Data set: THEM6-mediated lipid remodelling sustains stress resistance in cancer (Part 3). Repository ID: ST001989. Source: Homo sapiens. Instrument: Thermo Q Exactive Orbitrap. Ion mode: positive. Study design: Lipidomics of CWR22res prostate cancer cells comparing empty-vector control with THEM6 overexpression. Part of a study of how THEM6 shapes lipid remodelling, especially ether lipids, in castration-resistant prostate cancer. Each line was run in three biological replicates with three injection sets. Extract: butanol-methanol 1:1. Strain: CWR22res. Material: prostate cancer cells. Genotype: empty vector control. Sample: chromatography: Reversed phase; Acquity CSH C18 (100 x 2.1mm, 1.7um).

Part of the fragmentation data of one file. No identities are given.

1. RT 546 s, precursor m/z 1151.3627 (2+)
* (184.0729,999)
* (782.5643,603)
* (760.5848,510)
* (783.5736,383)
* (761.5883,336)
* (1543.1616,279)
* (723.4913,278)
* (1521.1545,264)
* (724.4980,165)
* (1769.8640,163)

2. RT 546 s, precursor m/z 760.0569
* (184.0728,999)

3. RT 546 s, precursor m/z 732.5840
* (184.0727,999)
* (185.0764,100)

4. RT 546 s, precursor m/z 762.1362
* (184.0727,999)
* (185.0762,215)
* (186.0770,69)

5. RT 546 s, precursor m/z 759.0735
* (184.0730,999)
* (185.0761,182)
* (571.3599,153)
* (359.8761,142)
* (193.2387,114)

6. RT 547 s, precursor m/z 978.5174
* (782.5674,999)
* (98.9836,323)
* (230.7548,256)
* (136.0962,246)
* (187.0774,232)
* (67.9345,173)

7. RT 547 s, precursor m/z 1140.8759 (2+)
* (184.0728,999)
* (760.5828,414)
* (761.5853,289)
* (1521.1609,288)
* (1520.1576,145)
* (1522.1591,70)
* (185.0764,43)

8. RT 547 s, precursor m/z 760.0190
* (184.0727,999)

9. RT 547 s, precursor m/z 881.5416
* (783.5715,999)
* (724.4879,614)
* (813.9532,239)
* (146.9811,231)
* (248.7545,187)
* (101.0274,176)
* (140.0694,170)

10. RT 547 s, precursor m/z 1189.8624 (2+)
* (184.0726,999)
* (760.5834,575)
* (761.5858,332)
* (1521.1561,317)
* (1520.1627,124)
* (922.2692,85)
* (832.3049,82)
* (1479.9521,81)
* (868.5898,80)
* (257.5787,69)

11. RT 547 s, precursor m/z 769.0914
* (184.0727,999)
* (760.5819,117)

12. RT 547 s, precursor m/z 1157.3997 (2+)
* (184.0727,999)
* (760.5817,820)
* (1520.1565,475)
* (1521.1548,169)
* (761.5879,126)

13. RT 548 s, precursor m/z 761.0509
* (184.0727,999)
* (185.0763,72)

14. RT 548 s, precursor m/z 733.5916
* (184.0728,999)
* (185.0767,146)
* (733.5868,66)
* (233.0040,45)
* (459.2434,42)

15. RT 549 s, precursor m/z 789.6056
* (184.0727,999)
* (185.0762,379)
* (186.0773,217)
* (789.6070,82)

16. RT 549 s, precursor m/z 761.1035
* (184.0727,999)
* (185.0763,79)

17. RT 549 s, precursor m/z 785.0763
* (184.0727,999)
* (146.9813,162)
* (185.0761,67)
* (86.0960,58)
* (783.5679,55)
* (625.5128,51)

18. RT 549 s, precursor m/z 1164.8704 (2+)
* (184.0729,999)
* (782.5693,512)
* (783.5723,289)
* (808.5847,254)
* (2232.4849,254)
* (2231.7507,222)
* (760.5782,221)
* (1820.9689,212)
* (936.4732,199)
* (761.5924,196)

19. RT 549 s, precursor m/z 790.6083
* (605.5482,999)
* (184.0727,69)

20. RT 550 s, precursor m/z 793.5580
* (652.5364,999)
* (608.5575,474)
* (184.0732,303)
* (606.5517,184)
* (607.5548,159)

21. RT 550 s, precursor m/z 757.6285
* (184.0726,999)
* (458.3781,52)
* (303.8679,46)
* (654.7881,43)

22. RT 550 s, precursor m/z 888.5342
* (605.5479,999)
* (591.2310,66)
* (380.7529,61)
* (242.9396,60)
* (144.0320,52)
* (204.7773,50)

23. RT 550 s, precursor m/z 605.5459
* (605.5516,999)
* (541.1548,755)
* (312.3154,743)
* (427.6767,724)
* (310.1084,703)
* (153.0880,612)
* (67.0833,512)
* (51.9653,466)

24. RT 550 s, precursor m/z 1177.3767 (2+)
* (184.0729,999)
* (786.6038,431)
* (519.9612,361)
* (483.7451,310)
* (223.8630,299)
* (321.2952,268)
* (215.9357,245)
* (166.4574,216)

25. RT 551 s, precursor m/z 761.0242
* (184.0727,999)
* (185.0761,60)

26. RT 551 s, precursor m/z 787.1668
* (184.0727,999)
* (185.0762,128)

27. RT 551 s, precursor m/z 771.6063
* (184.0727,999)
* (185.0761,113)
* (771.6147,54)
* (146.9814,48)
* (599.4958,43)

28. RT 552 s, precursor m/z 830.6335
* (184.0728,999)
* (786.5906,144)
* (91.2945,66)
* (128.4158,58)
* (685.7458,54)
* (199.6699,50)
* (84.6121,47)
* (77.3065,45)
* (126.7898,44)
* (81.8612,44)

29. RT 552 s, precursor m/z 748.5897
* (184.0728,999)
* (744.9203,46)

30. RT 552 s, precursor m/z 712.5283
* (349.2729,999)
* (364.2596,420)
* (580.9419,395)
* (450.3352,388)
* (232.7626,339)
* (145.9132,282)
* (71.9285,260)

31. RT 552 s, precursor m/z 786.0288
* (184.0727,999)

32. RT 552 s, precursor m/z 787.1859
* (184.0728,999)
* (185.0762,131)

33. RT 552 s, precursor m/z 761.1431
* (184.0727,999)
* (185.0764,107)

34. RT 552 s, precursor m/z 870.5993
* (593.5482,999)
* (496.4811,94)
* (757.9528,88)
* (578.2047,80)
* (630.3380,71)
* (347.7411,65)
* (259.7757,62)
* (66.9974,56)

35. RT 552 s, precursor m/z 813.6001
* (184.0726,999)
* (207.9972,888)
* (185.0759,390)
* (186.0768,154)
* (606.5412,117)
* (292.7959,80)
* (277.8060,75)
* (120.9656,71)
* (247.1099,64)
* (105.9527,62)

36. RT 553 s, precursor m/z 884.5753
* (184.0726,999)
* (786.5941,176)

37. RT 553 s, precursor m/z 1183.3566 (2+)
* (184.0727,999)
* (605.5480,626)
* (786.6012,447)
* (606.5505,336)
* (787.6036,205)
* (760.5852,107)
* (1352.5825,84)
* (1547.1667,81)
* (1468.6614,75)
* (363.5346,61)

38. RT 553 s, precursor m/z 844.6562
* (184.0728,999)
* (786.5906,220)
* (467.6717,106)
* (769.5178,106)
* (676.3600,88)
* (479.9105,87)
* (98.9244,87)
* (506.7414,86)
* (93.9695,86)
* (284.0375,79)

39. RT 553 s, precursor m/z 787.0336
* (184.0727,999)
* (185.0760,54)

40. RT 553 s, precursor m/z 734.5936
* (184.0726,999)

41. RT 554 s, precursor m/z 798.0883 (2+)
* (184.0728,999)
* (809.5839,213)
* (808.5774,206)
* (786.5968,143)
* (787.6033,126)
* (625.5149,92)
* (750.5095,91)
* (749.5034,83)
* (626.5184,71)
* (146.9808,57)

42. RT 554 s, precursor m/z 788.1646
* (184.0727,999)
* (185.0763,219)
* (186.0771,69)

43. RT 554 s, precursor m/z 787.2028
* (184.0727,999)
* (185.0762,117)

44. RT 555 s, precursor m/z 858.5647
* (184.0724,999)
* (760.5773,160)
* (547.1812,122)
* (508.4683,109)
* (150.9160,95)
* (427.9931,89)
* (161.0049,88)
* (551.7360,85)
* (205.0447,83)
* (246.0922,82)

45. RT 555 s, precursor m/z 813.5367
* (184.0727,999)
* (207.9978,922)
* (185.0763,252)
* (606.5566,164)
* (186.0771,101)
* (656.6074,100)
* (176.1605,82)
* (120.9661,75)
* (188.0067,74)
* (123.9116,74)

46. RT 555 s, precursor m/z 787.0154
* (184.0727,999)
* (185.0763,47)

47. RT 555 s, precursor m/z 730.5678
* (184.0725,999)
* (589.5150,87)
* (539.3675,62)
* (295.9261,60)
* (593.2886,59)
* (212.0846,46)
* (209.1057,45)
* (88.0841,44)
* (74.0864,42)

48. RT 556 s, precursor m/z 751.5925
* (184.0728,999)
* (185.0763,341)
* (360.2604,330)
* (359.2562,251)
* (186.0767,226)
* (392.2911,126)
* (751.5823,111)
* (393.2938,79)
* (93.0697,54)
* (408.6977,45)

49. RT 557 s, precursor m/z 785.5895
* (184.0728,999)
* (185.0760,78)
* (172.9601,67)
* (428.4029,64)
* (409.3762,59)
* (86.0966,56)
* (79.9260,53)
* (117.1098,49)
* (69.0058,47)

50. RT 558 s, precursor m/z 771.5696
* (184.0727,999)
* (185.0765,106)
* (146.9819,52)

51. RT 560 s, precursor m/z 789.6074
* (184.0726,999)
* (185.0761,359)
* (186.0771,216)
* (789.6055,95)

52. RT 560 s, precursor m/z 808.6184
* (184.0727,999)
* (625.5153,309)
* (146.9812,249)
* (749.5096,247)
* (86.0960,130)
* (603.5345,62)
* (500.7796,54)
* (204.2561,49)
* (584.2628,47)
* (420.2744,47)

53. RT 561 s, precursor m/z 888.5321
* (605.5487,999)
* (802.7047,223)
* (283.1977,164)
* (445.9146,161)
* (279.3350,151)
* (184.0723,143)
* (148.9618,125)
* (63.0744,123)

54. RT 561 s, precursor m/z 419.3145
* (85.1008,999)
* (71.0854,872)
* (149.0229,788)
* (57.0699,226)

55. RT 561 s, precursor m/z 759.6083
* (184.0727,999)
* (185.0763,128)
* (759.6024,93)

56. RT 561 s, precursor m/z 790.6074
* (605.5478,999)
* (184.0726,124)
* (186.0773,51)

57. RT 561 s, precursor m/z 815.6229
* (184.0728,999)
* (185.0763,345)
* (186.0773,200)
* (630.5380,105)
* (92.9289,89)
* (126.0925,80)
* (70.9942,75)

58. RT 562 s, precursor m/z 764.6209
* (184.0726,999)
* (185.0757,132)
* (186.0769,85)
* (119.1017,62)
* (265.2274,60)
* (730.4887,58)
* (538.1728,56)
* (570.2677,55)
* (652.8041,53)
* (287.0500,52)

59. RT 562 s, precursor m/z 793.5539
* (652.5335,999)
* (608.5542,565)
* (184.0728,430)
* (420.9793,328)
* (426.0349,258)
* (777.7971,258)
* (304.2833,249)
* (311.8734,233)
* (99.8808,232)

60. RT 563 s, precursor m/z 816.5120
* (577.5176,999)
* (631.5645,587)
* (184.0731,86)
* (461.5278,54)
* (71.9269,43)
* (127.1138,42)
* (146.0399,42)
* (95.0857,41)

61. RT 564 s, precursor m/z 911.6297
* (634.5737,999)
* (632.5636,514)
* (633.5668,430)
* (689.7678,274)
* (558.6592,260)
* (708.4920,258)
* (225.8994,244)

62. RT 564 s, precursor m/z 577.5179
* (209.9913,999)
* (106.6400,956)
* (118.9766,942)
* (111.0536,913)
* (155.7170,909)
* (91.2924,888)
* (77.4035,863)
* (98.4673,855)
* (64.3990,840)
* (59.6417,781)

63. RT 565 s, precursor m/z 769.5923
* (628.5356,999)
* (341.3034,211)
* (184.0726,202)
* (342.3070,190)
* (627.5339,56)
* (203.1784,41)

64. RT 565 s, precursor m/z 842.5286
* (603.5331,999)
* (657.5830,463)
* (565.5536,169)
* (89.8752,75)
* (201.1984,73)
* (280.8130,68)
* (250.7270,61)
* (161.9482,57)

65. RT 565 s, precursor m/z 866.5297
* (627.5340,999)
* (341.3044,224)
* (564.4465,95)
* (516.4019,89)
* (460.0000,87)
* (201.0362,81)
* (247.1652,73)
* (145.0240,69)

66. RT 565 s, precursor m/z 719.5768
* (184.0727,999)
* (578.5206,474)
* (185.0763,142)
* (719.5756,76)

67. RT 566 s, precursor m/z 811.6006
* (184.0727,999)
* (185.0765,178)
* (484.1321,85)
* (278.0497,84)
* (333.3703,81)
* (600.5488,76)
* (427.3917,73)
* (93.9379,68)

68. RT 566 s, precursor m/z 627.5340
* (341.3506,999)
* (87.1728,817)
* (91.7573,764)
* (177.1112,758)

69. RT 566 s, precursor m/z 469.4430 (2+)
* (341.3518,999)
* (469.4429,605)
* (268.2985,362)
* (865.6505,277)
* (384.2867,248)
* (91.2936,247)
* (540.4543,219)
* (342.3514,209)
* (305.3221,195)
* (77.0193,181)

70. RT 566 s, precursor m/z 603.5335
* (603.5292,999)
* (445.9637,591)
* (146.1870,534)
* (282.0920,516)
* (77.9610,489)

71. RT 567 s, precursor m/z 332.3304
* (332.3296,999)
* (149.0592,296)
* (203.1279,81)
* (142.1683,58)
* (138.9272,54)
* (91.0537,48)

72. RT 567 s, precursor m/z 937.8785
* (341.3515,999)
* (233.7827,584)
* (640.8203,581)
* (509.6807,545)
* (515.9961,528)
* (641.1317,515)
* (322.3345,501)
* (161.1030,451)
* (365.9944,441)
* (513.1835,424)

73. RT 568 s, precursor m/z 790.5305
* (605.5475,999)
* (649.5151,288)
* (184.0727,238)
* (164.0076,214)
* (790.5215,118)
* (747.4867,93)
* (120.9655,67)
* (185.0766,50)
* (186.0770,44)
* (341.3044,43)

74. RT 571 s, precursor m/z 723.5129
* (607.3901,999)
* (551.3286,912)
* (663.4476,742)
* (495.2673,308)
* (633.7426,141)
* (651.4950,141)
* (360.9561,134)
* (379.3086,132)
* (59.0607,126)
* (55.0336,112)

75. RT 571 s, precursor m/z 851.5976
* (184.0730,999)
* (591.5712,995)
* (522.9474,352)
* (581.2493,347)
* (605.4796,343)
* (285.1206,313)
* (404.9816,307)
* (371.3315,297)
* (65.0307,267)

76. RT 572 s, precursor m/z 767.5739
* (708.4949,999)
* (146.9813,665)
* (86.0962,488)
* (164.0078,408)
* (662.1794,293)
* (329.1383,281)
* (245.2391,259)
* (190.8300,239)

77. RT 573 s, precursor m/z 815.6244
* (184.0725,999)
* (185.0764,381)
* (186.0779,211)
* (336.7205,79)
* (318.1828,74)
* (122.1297,70)

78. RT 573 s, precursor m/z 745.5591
* (184.0727,999)
* (185.0762,124)
* (604.5355,46)

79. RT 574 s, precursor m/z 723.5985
* (184.0727,999)
* (185.0763,402)
* (186.0769,269)
* (723.5974,107)

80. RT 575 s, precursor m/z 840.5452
* (184.0729,999)
* (742.5700,659)
* (683.4892,450)
* (498.0567,167)
* (185.0764,159)
* (378.9653,149)
* (403.9590,147)
* (154.1470,136)
* (134.9956,128)
* (117.0843,121)

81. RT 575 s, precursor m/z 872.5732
* (184.0724,999)
* (774.6043,158)
* (566.9745,97)
* (240.0029,93)
* (86.0337,73)

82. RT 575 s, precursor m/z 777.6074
* (184.0727,999)
* (386.2755,612)
* (385.2719,418)
* (185.0764,366)
* (186.0770,213)
* (392.2901,155)
* (393.2961,130)
* (777.6116,79)
* (95.0849,74)
* (636.5327,51)

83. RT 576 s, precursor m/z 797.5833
* (184.0726,999)
* (185.0764,126)

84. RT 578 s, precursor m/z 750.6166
* (184.0728,999)
* (186.0771,371)
* (185.0764,336)
* (750.6124,117)
* (270.7357,68)

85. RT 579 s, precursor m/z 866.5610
* (709.5096,999)
* (768.5793,959)
* (510.1358,358)
* (351.2603,335)
* (387.0204,314)
* (357.3671,298)
* (280.1382,288)

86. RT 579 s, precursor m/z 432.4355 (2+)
* (432.4353,999)
* (423.4280,267)
* (341.3521,241)
* (523.8509,203)
* (686.1971,177)
* (225.1437,166)
* (552.5455,163)
* (95.6772,154)
* (255.4502,147)
* (215.1642,143)

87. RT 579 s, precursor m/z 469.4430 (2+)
* (341.3522,999)
* (268.2983,520)
* (469.4459,497)
* (859.8992,471)
* (433.1098,443)
* (421.3115,433)
* (229.3623,427)
* (363.6025,407)
* (154.7648,403)
* (250.2980,392)

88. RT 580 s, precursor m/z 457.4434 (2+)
* (341.3502,999)
* (457.4387,783)
* (268.2988,469)
* (91.2940,411)
* (314.2943,409)
* (255.4657,335)
* (400.9568,327)
* (128.0457,319)
* (141.1244,306)
* (260.1487,300)

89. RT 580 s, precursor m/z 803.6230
* (184.0726,999)
* (185.0766,273)
* (186.0778,235)
* (803.6153,147)
* (775.4647,95)
* (107.9403,89)
* (303.1850,84)
* (97.0849,75)
* (126.0642,73)
* (58.9400,66)

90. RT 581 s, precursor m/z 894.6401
* (617.5809,999)
* (483.1721,307)
* (504.2583,297)
* (281.2372,287)
* (552.4606,280)
* (531.6633,274)
* (559.3487,274)
* (274.1661,261)
* (140.1384,259)
* (424.8535,247)

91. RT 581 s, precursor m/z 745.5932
* (184.0727,999)
* (185.0762,148)
* (604.5365,135)
* (745.5930,75)

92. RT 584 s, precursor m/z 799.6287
* (184.0727,999)
* (185.0766,324)
* (186.0779,178)
* (107.9929,82)
* (442.6916,81)
* (292.8195,80)
* (418.0359,70)
* (67.0310,65)
* (94.0432,64)
* (92.0717,60)

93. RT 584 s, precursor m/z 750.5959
* (184.0728,999)
* (314.2762,440)
* (185.0767,423)
* (186.0776,373)
* (553.5074,342)
* (313.2726,209)
* (315.2780,164)
* (231.8800,106)
* (314.2149,94)
* (145.1553,83)

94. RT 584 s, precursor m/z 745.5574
* (184.0727,999)
* (604.5364,269)
* (185.0763,129)

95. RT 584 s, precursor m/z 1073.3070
* (355.0684,999)
* (359.0261,568)
* (429.0869,454)
* (356.0699,409)
* (299.0614,301)
* (371.0995,230)
* (445.1215,172)
* (1050.1085,171)
* (285.0083,165)
* (362.3381,162)

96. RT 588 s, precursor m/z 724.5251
* (681.4750,999)
* (724.5158,857)
* (164.0075,834)
* (120.9656,453)
* (345.7151,255)
* (203.8504,249)
* (385.0208,248)
* (56.0620,226)
* (147.1173,216)

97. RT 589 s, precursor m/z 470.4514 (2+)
* (341.3524,999)
* (470.4497,512)
* (252.2666,409)
* (91.2910,405)
* (180.0671,351)
* (91.2956,339)
* (126.4271,319)

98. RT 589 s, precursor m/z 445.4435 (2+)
* (445.4412,999)
* (341.3529,186)
* (91.2925,179)
* (314.3296,165)
* (336.2883,161)
* (510.8230,145)
* (689.5995,131)
* (436.7623,128)
* (246.5980,124)
* (209.7842,121)

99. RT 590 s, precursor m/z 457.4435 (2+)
* (457.4409,999)
* (341.3515,975)
* (268.2982,397)
* (314.2954,260)
* (314.3282,258)
* (360.2871,254)
* (314.7943,211)
* (875.7513,166)
* (272.2464,150)
* (172.3372,148)

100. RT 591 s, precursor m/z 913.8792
* (341.3496,999)
* (627.5775,547)
* (636.5870,412)
* (77.1057,410)
* (549.6168,410)
* (269.0448,390)
* (89.1058,371)

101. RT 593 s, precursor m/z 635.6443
* (635.6438,999)
* (304.1711,96)
* (420.8620,90)
* (567.8107,84)
* (266.0504,80)
* (262.0011,76)
* (148.8379,74)
* (183.2322,72)

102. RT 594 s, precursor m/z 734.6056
* (184.0727,999)
* (734.6031,64)

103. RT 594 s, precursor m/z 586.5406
* (91.2925,999)
* (165.8335,877)
* (402.2645,807)
* (461.6762,745)
* (86.4378,648)
* (50.4171,639)
* (73.1084,620)
* (109.4007,619)
* (94.1784,574)
* (51.8479,524)

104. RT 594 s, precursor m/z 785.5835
* (184.0726,999)

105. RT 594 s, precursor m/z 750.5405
* (750.5335,999)
* (164.0081,848)
* (707.4946,641)
* (730.0907,498)
* (259.7318,360)
* (83.9474,316)
* (84.9190,314)

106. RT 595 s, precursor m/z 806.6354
* (184.0726,999)
* (762.5939,163)
* (386.3600,140)
* (163.9254,118)
* (341.7325,113)
* (374.9943,110)
* (258.7542,102)

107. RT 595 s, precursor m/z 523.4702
* (523.4665,999)
* (198.2080,609)
* (252.8799,562)
* (224.9820,533)
* (314.0677,479)
* (166.0273,476)
* (71.0855,460)
* (263.9953,456)
* (120.9231,441)
* (69.0729,401)

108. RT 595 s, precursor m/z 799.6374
* (184.0727,999)
* (185.0758,149)
* (799.6271,63)
* (612.9118,46)

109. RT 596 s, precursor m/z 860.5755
* (184.0727,999)
* (762.5904,256)
* (308.3111,71)
* (439.1757,69)
* (311.2613,68)
* (238.1551,66)
* (468.5003,63)
* (80.8713,56)

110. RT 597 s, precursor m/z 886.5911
* (184.0729,999)
* (788.6105,184)
* (604.1143,67)
* (763.0734,65)
* (411.9116,65)
* (132.8510,57)
* (124.8476,56)
* (82.0143,53)
* (103.0065,53)
* (170.8170,53)

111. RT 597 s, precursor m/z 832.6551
* (184.0728,999)
* (788.6161,173)
* (530.6005,121)
* (615.8950,105)
* (465.3558,104)
* (342.3179,103)
* (309.3133,90)
* (276.8855,82)
* (58.0223,73)

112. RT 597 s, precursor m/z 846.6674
* (184.0727,999)
* (707.5323,139)
* (572.5503,118)
* (587.7371,118)
* (211.1125,89)

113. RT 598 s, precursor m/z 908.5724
* (810.5958,999)
* (627.5289,368)
* (751.5206,350)
* (146.9815,193)
* (862.9553,172)
* (176.0340,128)
* (327.7064,126)
* (549.9290,123)
* (309.3127,115)
* (212.2724,115)

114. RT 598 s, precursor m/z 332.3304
* (332.3300,999)
* (149.0596,263)
* (91.0544,66)
* (309.2891,54)
* (264.8938,51)
* (98.9844,47)
* (86.0693,46)
* (165.9782,42)

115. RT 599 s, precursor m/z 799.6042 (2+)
* (184.0727,999)
* (810.5955,504)
* (788.6140,293)
* (751.5242,185)
* (627.5300,166)
* (811.5997,121)
* (789.6168,82)
* (146.9810,74)
* (185.0758,53)
* (752.5306,47)

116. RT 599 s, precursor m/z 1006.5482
* (810.5840,999)
* (751.5174,279)
* (621.1888,169)
* (594.9733,166)
* (181.1029,146)
* (189.9881,136)

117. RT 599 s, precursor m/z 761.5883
* (184.0727,999)
* (185.0763,127)

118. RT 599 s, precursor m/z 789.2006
* (184.0727,999)
* (185.0762,138)
